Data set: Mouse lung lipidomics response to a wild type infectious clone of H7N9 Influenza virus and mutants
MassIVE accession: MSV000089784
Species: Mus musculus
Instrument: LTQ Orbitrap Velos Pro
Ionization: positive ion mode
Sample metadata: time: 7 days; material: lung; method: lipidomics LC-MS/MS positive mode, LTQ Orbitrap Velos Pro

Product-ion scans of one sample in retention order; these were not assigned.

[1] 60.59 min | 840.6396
(184.0421, 56)
(184.9884, 2)
(525.6064, 3)
(630.7194, 2)
(654.8577, 3)
(655.6411, 100)
(656.2971, 5)
(779.8118, 3)
(780.6936, 14)
(781.6956, 4)
(782.7432, 2)
(810.5577, 2)
(811.3550, 3)
(822.7773, 2)

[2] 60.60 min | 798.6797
(184.0389, 28)
(613.5685, 3)
(615.6838, 6)
(618.7239, 14)
(636.7422, 5)
(655.6581, 3)
(656.7241, 4)
(657.6700, 69)
(738.7917, 3)
(739.6440, 42)
(740.7234, 3)
(755.6219, 9)
(756.6642, 3)
(780.7606, 100)

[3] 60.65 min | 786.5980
(183.9686, 100)
(184.8418, 5)
(601.5894, 4)
(602.5397, 5)
(603.4833, 2)
(645.6293, 6)
(675.2844, 1)
(725.6090, 5)
(726.5635, 43)
(727.5459, 20)
(731.3202, 34)
(743.5812, 1)
(767.7244, 4)
(768.7250, 6)

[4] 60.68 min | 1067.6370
(99.9391, 6)
(731.2672, 2)
(787.3268, 19)
(843.3898, 91)
(899.4523, 100)
(955.5143, 99)
(1011.5760, 16)
(1067.6318, 1)

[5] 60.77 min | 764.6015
(98.9840, 2)
(124.9993, 7)
(184.0724, 100)
(185.0760, 23)
(186.0767, 10)
(294.3146, 7)
(322.3462, 1)

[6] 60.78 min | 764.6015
(183.9903, 100)
(185.0021, 27)
(185.9910, 10)
(294.2874, 2)
(525.3933, 2)
(526.5024, 1)
(623.6014, 9)
(639.7473, 3)
(640.7410, 4)
(665.5615, 1)
(704.7014, 1)
(721.4950, 1)
(746.7754, 1)

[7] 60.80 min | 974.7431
(577.6414, 12)
(632.7639, 22)
(791.9170, 16)
(887.9174, 9)
(893.8792, 18)
(911.5723, 28)
(912.4323, 19)
(915.0519, 13)
(916.9811, 10)
(939.0829, 13)
(939.9089, 11)
(956.8638, 100)
(957.9625, 18)
(974.7490, 72)

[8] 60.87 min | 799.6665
(184.0112, 47)
(184.9823, 7)
(659.6527, 100)
(660.5153, 2)
(676.7061, 1)
(740.6844, 5)
(741.5901, 5)
(757.6108, 4)
(781.7777, 3)
(782.7288, 11)

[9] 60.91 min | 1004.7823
(402.3395, 10)
(437.2299, 12)
(551.5760, 13)
(603.4937, 12)
(623.6378, 16)
(624.4944, 55)
(625.6439, 100)
(676.0851, 12)
(723.5908, 34)
(810.6239, 21)
(881.9451, 12)
(941.9060, 25)
(944.8446, 11)
(986.7911, 64)

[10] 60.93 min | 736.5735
(124.9992, 3)
(184.0724, 100)
(185.0760, 24)
(186.0768, 10)
(264.2672, 4)
(612.5604, 2)

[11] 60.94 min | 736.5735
(184.0063, 100)
(184.9921, 33)
(185.9748, 12)
(264.2133, 3)
(479.4815, 1)
(497.4265, 1)
(498.3696, 1)
(612.6279, 19)
(691.6146, 3)
(718.6816, 1)

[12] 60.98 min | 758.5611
(183.9609, 98)
(280.9695, 6)
(390.2129, 3)
(391.2772, 5)
(392.2715, 6)
(429.1404, 4)
(503.1046, 5)
(574.5521, 4)
(617.6204, 100)
(697.5348, 4)
(698.5463, 39)
(699.5103, 24)
(739.7894, 4)
(740.6931, 6)

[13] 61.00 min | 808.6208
(184.0181, 5)
(294.2684, 3)
(390.2997, 4)
(392.2844, 100)
(392.9741, 5)
(417.3647, 48)
(419.4146, 2)
(420.3255, 2)
(623.5917, 4)
(625.5908, 2)
(667.6456, 13)
(748.6234, 8)
(749.5565, 16)
(790.6605, 17)

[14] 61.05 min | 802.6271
(184.0216, 100)
(185.0140, 4)
(414.3419, 2)
(617.6199, 3)
(659.6914, 2)
(660.7218, 5)
(661.6772, 24)
(679.6166, 2)
(742.6105, 2)
(743.5988, 3)
(758.8861, 2)
(759.6917, 30)
(783.7913, 4)
(784.7604, 6)

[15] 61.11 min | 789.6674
(184.0559, 100)
(185.0341, 20)
(186.0389, 5)
(770.7839, 5)
(771.8540, 11)

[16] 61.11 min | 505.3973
(253.2202, 9)
(281.1524, 19)
(283.0808, 9)
(313.3483, 8)
(363.2892, 9)
(403.4567, 7)
(431.3137, 7)
(438.1565, 7)
(447.3995, 24)
(459.5258, 16)
(460.4166, 35)
(486.5345, 14)
(487.5025, 100)
(488.3346, 39)

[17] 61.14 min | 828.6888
(184.0375, 51)
(643.6268, 13)
(645.6292, 10)
(685.7609, 9)
(686.6763, 10)
(687.7295, 100)
(769.5938, 59)
(770.5715, 18)
(785.6748, 37)
(786.7507, 8)
(798.5376, 9)
(810.0055, 10)
(810.7659, 64)
(820.1045, 9)

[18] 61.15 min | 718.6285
(183.9724, 100)
(364.3008, 1)
(378.3204, 1)
(406.3492, 2)
(478.3860, 7)
(480.4589, 2)
(577.5729, 55)
(620.5149, 1)
(655.7206, 1)
(673.6053, 3)
(682.7029, 1)
(683.6427, 2)
(700.6111, 12)
(701.6754, 4)

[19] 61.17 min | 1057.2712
(266.9225, 30)
(281.0228, 44)
(341.0757, 38)
(355.0329, 100)
(356.0732, 51)
(357.0779, 46)
(371.0686, 99)
(372.0727, 42)
(373.1696, 41)
(429.0899, 39)
(431.0572, 33)
(445.1321, 68)
(446.1636, 38)
(447.1640, 46)

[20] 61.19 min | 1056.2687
(267.0581, 36)
(281.1472, 36)
(341.1013, 65)
(342.1134, 43)
(355.0588, 100)
(356.1746, 63)
(371.1431, 90)
(372.1299, 72)
(429.1500, 64)
(430.1591, 53)
(445.1573, 91)
(446.1960, 70)
(504.2640, 23)
(519.1399, 18)

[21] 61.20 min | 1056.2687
(249.0315, 5)
(250.9789, 7)
(266.9633, 31)
(281.0136, 35)
(297.1274, 5)
(324.9982, 16)
(341.0130, 60)
(355.0791, 100)
(371.1074, 89)
(429.1287, 61)
(445.1089, 90)
(503.1732, 12)
(519.2407, 18)
(1038.0011, 12)

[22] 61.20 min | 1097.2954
(484.3069, 50)
(567.4631, 53)
(652.5929, 47)
(800.6887, 36)
(836.5966, 97)
(873.9231, 36)
(898.0693, 43)
(935.7037, 43)
(998.1338, 53)
(1037.9946, 61)
(1047.6171, 43)
(1080.0168, 87)
(1080.8633, 42)
(1081.9714, 100)

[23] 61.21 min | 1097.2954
(447.4863, 33)
(809.9336, 30)
(835.8391, 45)
(890.5242, 29)
(910.9479, 32)
(935.9576, 42)
(949.3955, 41)
(996.1200, 31)
(1020.7742, 33)
(1034.9387, 51)
(1036.9871, 42)
(1078.3834, 61)
(1079.1072, 100)
(1079.9094, 45)

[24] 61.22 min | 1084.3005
(267.0126, 22)
(281.1303, 29)
(341.0305, 76)
(355.1458, 100)
(371.2674, 37)
(429.1978, 24)
(445.1710, 48)
(599.6733, 21)
(600.6093, 33)
(628.6787, 56)
(827.9115, 15)
(843.7832, 18)
(1025.6195, 26)
(1066.0759, 59)

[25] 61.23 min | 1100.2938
(416.0034, 42)
(498.5136, 48)
(551.2910, 41)
(563.0710, 42)
(655.3046, 33)
(780.8173, 62)
(787.4576, 54)
(814.9408, 34)
(835.8606, 54)
(853.7430, 61)
(855.9828, 36)
(1069.1697, 37)
(1081.9683, 100)
(1082.8794, 33)

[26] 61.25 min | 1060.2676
(266.9957, 34)
(355.1932, 64)
(356.1046, 43)
(357.0681, 100)
(371.2312, 33)
(372.1733, 37)
(373.1936, 45)
(430.1735, 35)
(431.2297, 48)
(433.2294, 85)
(446.2484, 44)
(447.2783, 37)
(461.2729, 39)
(1042.0333, 36)

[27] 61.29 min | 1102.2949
(373.1889, 12)
(498.3892, 63)
(835.8036, 34)
(871.9059, 12)
(940.8219, 17)
(1038.9624, 14)
(1041.8850, 17)
(1042.7787, 19)
(1068.8776, 15)
(1079.8149, 100)
(1084.0387, 54)
(1084.9686, 30)
(1090.7877, 17)
(1093.0040, 14)

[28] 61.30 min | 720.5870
(184.0011, 100)
(184.8256, 4)
(482.5060, 1)
(551.5793, 4)
(577.6857, 2)
(579.5959, 13)
(675.5676, 4)
(702.7334, 3)

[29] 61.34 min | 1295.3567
(340.9514, 6)
(357.0761, 11)
(429.0980, 14)
(654.1237, 6)
(681.4653, 10)
(800.2117, 5)
(835.8241, 8)
(836.5787, 6)
(907.5479, 7)
(1092.0393, 8)
(1154.7384, 4)
(1208.3041, 5)
(1245.6016, 4)
(1261.3301, 100)

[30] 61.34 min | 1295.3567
(340.9276, 11)
(342.1848, 11)
(355.0462, 11)
(356.0165, 11)
(429.2025, 18)
(430.0253, 18)
(490.0738, 12)
(604.4609, 10)
(877.7429, 16)
(1208.2222, 10)
(1244.0834, 12)
(1259.2888, 48)
(1260.3054, 100)
(1295.3391, 10)
